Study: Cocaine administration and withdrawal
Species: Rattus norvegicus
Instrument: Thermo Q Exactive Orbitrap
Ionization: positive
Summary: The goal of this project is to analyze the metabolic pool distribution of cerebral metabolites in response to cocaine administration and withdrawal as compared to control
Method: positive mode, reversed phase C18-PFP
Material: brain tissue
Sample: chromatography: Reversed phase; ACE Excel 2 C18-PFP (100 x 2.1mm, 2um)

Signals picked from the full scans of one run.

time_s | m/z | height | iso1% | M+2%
77 | 241.2 | 3.7e5 | 13 | -
77 | 223.1 | 2.1e5 | - | -
77 | 332.0 | 1.5e5 | 17 | -
77 | 130.1 | 7.6e5 | - | -
77 | 162.0 | 2.4e5 | - | -
77 | 147.0 | 2.4e5 | - | -
77 | 353.7 | 2.3e5 | 16 | 3
78 | 288.8 | 1.3e5 | 20 | 10
79 | 233.2 | 2.2e5 | 15 | 14
79 | 374.1 | 2.0e5 | - | -
80 | 186.1 | 6.1e6 | 10 | 2
80 | 429.8 | 9.0e5 | 21 | 4
80 | 673.7 | 4.3e5 | - | -
80 | 375.0 | 1.6e5 | - | -
80 | 429.1 | 1.3e5 | - | -
80 | 672.6 | 1.2e5 | - | -
80 | 182.2 | 7.8e5 | 10 | 4
80 | 488.7 | 4.1e5 | 21 | 5
80 | 190.1 | 1.4e5 | 15 | -
80 | 488.1 | 1.3e5 | - | -
80 | 245.1 | 1.5e6 | 12 | 2
81 | 118.2 | 7.1e5 | - | -
81 | 326.2 | 1.4e5 | 22 | 8
82 | 196.1 | 5.6e5 | 11 | -
82 | 119.1 | 3.6e5 | 9 | -
82 | 136.1 | 1.6e5 | - | -
83 | 238.1 | 7.8e5 | 13 | -
83 | 181.2 | 1.6e5 | - | -
83 | 145.2 | 1.5e5 | - | -
83 | 364.8 | 1.2e5 | - | -
84 | 164.1 | 2.1e5 | 16 | -
84 | 386.0 | 1.9e5 | - | -
84 | 96.1 | 1.4e5 | - | -
84 | 175.2 | 1.3e5 | - | -
85 | 152.1 | 1.9e5 | - | -
85 | 135.1 | 1.6e5 | - | -
86 | 268.1 | 1.5e5 | - | -
86 | 262.0 | 4.6e5 | - | -
87 | 132.1 | 4.7e7 | 6 | 1
87 | 262.8 | 2.5e6 | 14 | -
87 | 538.0 | 2.6e5 | 31 | 6
87 | 86.3 | 2.2e5 | - | -
87 | 191.9 | 1.4e5 | - | -
87 | 223.8 | 1.2e5 | - | -
87 | 252.1 | 3.9e5 | 16 | -
89 | 284.0 | 9.0e5 | 12 | 2
89 | 269.0 | 1.5e6 | 13 | 2
89 | 402.8 | 1.0e6 | 17 | 4
89 | 536.8 | 9.6e5 | 20 | 5
89 | 551.7 | 3.8e5 | 26 | 4
89 | 135.1 | 1.9e7 | 7 | 1
89 | 399.7 | 1.5e6 | 25 | -
89 | 402.1 | 2.5e5 | - | -
89 | 399.0 | 2.4e5 | - | -
90 | 265.9 | 1.1e6 | 11 | -
90 | 265.2 | 3.0e5 | - | -
90 | 191.9 | 1.3e5 | - | -
90 | 132.2 | 4.3e7 | 6 | -
90 | 262.8 | 1.8e6 | 15 | -
90 | 262.1 | 3.5e5 | - | -
91 | 86.3 | 1.8e5 | - | -
93 | 159.1 | 4.1e5 | 12 | -
93 | 126.1 | 2.2e5 | - | -
94 | 212.0 | 1.6e5 | - | -
95 | 294.1 | 3.4e6 | 14 | 2
95 | 180.1 | 7.7e5 | 15 | 4
96 | 371.1 | 4.4e5 | 21 | 6
96 | 288.1 | 2.1e5 | 16 | -
97 | 285.0 | 2.3e5 | 16 | -
98 | 162.1 | 2.2e5 | - | -
98 | 183.1 | 1.8e5 | - | -
100 | 198.1 | 3.2e5 | 17 | -
100 | 285.0 | 2.0e5 | 16 | -
102 | 366.1 | 1.3e5 | 28 | 20
103 | 133.1 | 2.1e5 | - | -
103 | 209.1 | 6.6e6 | 11 | 1
103 | 298.0 | 2.1e5 | 16 | -
103 | 416.7 | 1.5e5 | 25 | -
108 | 95.7 | 1.4e5 | - | -
108 | 186.1 | 1.4e5 | - | -
108 | 251.2 | 1.3e5 | 20 | -
109 | 413.9 | 1.3e5 | 18 | -
110 | 174.2 | 2.1e7 | 9 | 1
110 | 347.0 | 5.5e5 | 23 | 4
110 | 346.3 | 2.0e5 | - | -
110 | 360.1 | 1.9e5 | 27 | -
110 | 172.3 | 1.3e5 | - | -
110 | 339.0 | 4.0e5 | 25 | 6
110 | 247.2 | 1.8e5 | 14 | -
111 | 166.1 | 4.6e7 | 9 | 1
111 | 330.8 | 2.0e6 | 18 | 5
111 | 120.2 | 2.4e5 | 10 | -
112 | 441.8 | 1.6e5 | 21 | 9
112 | 225.2 | 1.6e5 | - | -
113 | 198.1 | 3.6e6 | 10 | 1
114 | 328.1 | 2.4e6 | 16 | -
114 | 360.1 | 2.0e5 | 24 | -
117 | 520.0 | 2.1e5 | 25 | 11
117 | 269.1 | 1.7e5 | 13 | 10
117 | 195.2 | 1.4e5 | - | -
117 | 196.1 | 3.1e5 | - | -
118 | 133.1 | 1.7e5 | 13 | -
118 | 150.1 | 1.3e5 | - | -
120 | 220.1 | 3.6e6 | 10 | 2
120 | 384.1 | 1.0e6 | 19 | -
120 | 438.6 | 2.6e5 | 16 | 5
120 | 602.0 | 1.3e5 | - | -
122 | 374.9 | 6.0e5 | 18 | 4
122 | 714.8 | 2.3e5 | 36 | 8
122 | 358.0 | 1.1e6 | 19 | 4
122 | 316.3 | 1.3e5 | 25 | -
123 | 189.1 | 1.5e5 | 19 | -
123 | 96.0 | 1.6e5 | - | -
123 | 419.9 | 1.4e5 | 10 | 9
124 | 418.0 | 2.6e5 | - | -
125 | 438.8 | 2.5e5 | - | -
126 | 469.4 | 5.5e5 | 15 | 3
126 | 625.4 | 4.0e5 | - | -
126 | 625.1 | 2.2e5 | - | -
126 | 375.7 | 1.6e5 | - | -
127 | 162.1 | 1.7e5 | - | -
127 | 403.1 | 1.4e5 | 32 | -
127 | 357.9 | 1.7e5 | 20 | -
128 | 316.1 | 3.9e5 | 18 | -
130 | 367.1 | 7.5e5 | 21 | 4
130 | 210.2 | 1.3e7 | 12 | 2
130 | 419.0 | 4.8e5 | 20 | 6
130 | 418.2 | 1.4e5 | - | -
131 | 209.3 | 1.4e6 | - | -
131 | 413.3 | 2.1e5 | - | -
131 | 405.0 | 1.4e5 | 22 | -
131 | 414.0 | 5.7e5 | 30 | 8
131 | 196.1 | 4.4e5 | - | -
131 | 399.9 | 2.9e5 | 35 | -
131 | 96.0 | 2.3e5 | - | -
132 | 205.1 | 3.1e7 | 11 | 1
132 | 408.8 | 2.0e6 | 23 | 4
132 | 188.2 | 1.9e5 | 18 | -
132 | 816.5 | 1.4e5 | - | -
132 | 288.2 | 1.3e5 | 29 | -
133 | 256.0 | 5.2e5 | 13 | 3
136 | 612.3 | 1.7e5 | - | -
137 | 459.6 | 3.4e5 | - | -
137 | 367.9 | 1.7e5 | 10 | -
137 | 368.0 | 1.4e5 | 5 | 9
139 | 130.2 | 2.3e6 | 10 | -
140 | 225.9 | 1.8e5 | - | -
142 | 146.1 | 1.3e5 | - | -
145 | 626.1 | 1.5e5 | - | -
146 | 114.2 | 2.9e5 | 17 | -
146 | 300.1 | 4.0e5 | 17 | -
147 | 160.1 | 1.2e5 | - | -
147 | 596.3 | 1.8e5 | - | -
148 | 571.6 | 2.0e5 | - | -
148 | 440.2 | 1.6e5 | - | -
148 | 457.5 | 1.2e5 | - | -
149 | 571.2 | 1.6e5 | - | -
150 | 227.2 | 3.7e5 | 17 | -
150 | 197.1 | 6.3e5 | - | -
150 | 198.1 | 2.1e5 | - | -
151 | 598.3 | 2.1e5 | - | -
151 | 416.1 | 1.0e6 | 26 | -
151 | 415.5 | 1.3e5 | - | -
152 | 170.2 | 1.7e6 | 14 | -
152 | 187.0 | 6.3e5 | 16 | -
152 | 337.9 | 4.4e5 | 18 | 6
152 | 359.0 | 3.2e5 | - | -
152 | 360.0 | 2.0e5 | - | -
152 | 447.0 | 1.8e5 | - | -
152 | 191.2 | 1.3e5 | - | -
152 | 358.0 | 1.3e5 | - | -
152 | 447.8 | 1.2e5 | 45 | -
152 | 169.2 | 6.7e6 | - | -
152 | 186.1 | 2.0e6 | - | -
152 | 168.2 | 1.2e6 | - | -
152 | 336.8 | 9.0e5 | - | -
152 | 335.9 | 4.9e5 | - | -
152 | 352.8 | 8.9e5 | 27 | 8
152 | 573.8 | 2.5e5 | 45 | 20
152 | 572.6 | 1.3e5 | - | -
153 | 261.2 | 2.1e5 | 14 | -
153 | 185.1 | 5.6e6 | - | -
153 | 368.8 | 2.1e6 | 17 | 4
153 | 202.0 | 9.6e5 | 13 | -
153 | 368.0 | 4.6e5 | - | -
153 | 96.0 | 2.7e5 | - | -
153 | 390.9 | 1.9e5 | 26 | -
154 | 201.3 | 2.4e5 | - | -
154 | 385.6 | 2.3e5 | 25 | -
155 | 401.8 | 5.1e5 | 18 | 8
155 | 190.1 | 2.7e5 | - | -
156 | 755.4 | 1.4e5 | 33 | -
156 | 567.1 | 5.4e5 | - | -
156 | 415.8 | 4.1e5 | 27 | 6
156 | 357.1 | 3.5e5 | 19 | 5
156 | 453.8 | 2.0e5 | 9 | -
156 | 415.1 | 1.5e5 | - | -
157 | 95.7 | 1.3e5 | - | -
157 | 235.2 | 3.8e5 | 18 | 5
158 | 691.0 | 1.2e5 | - | -
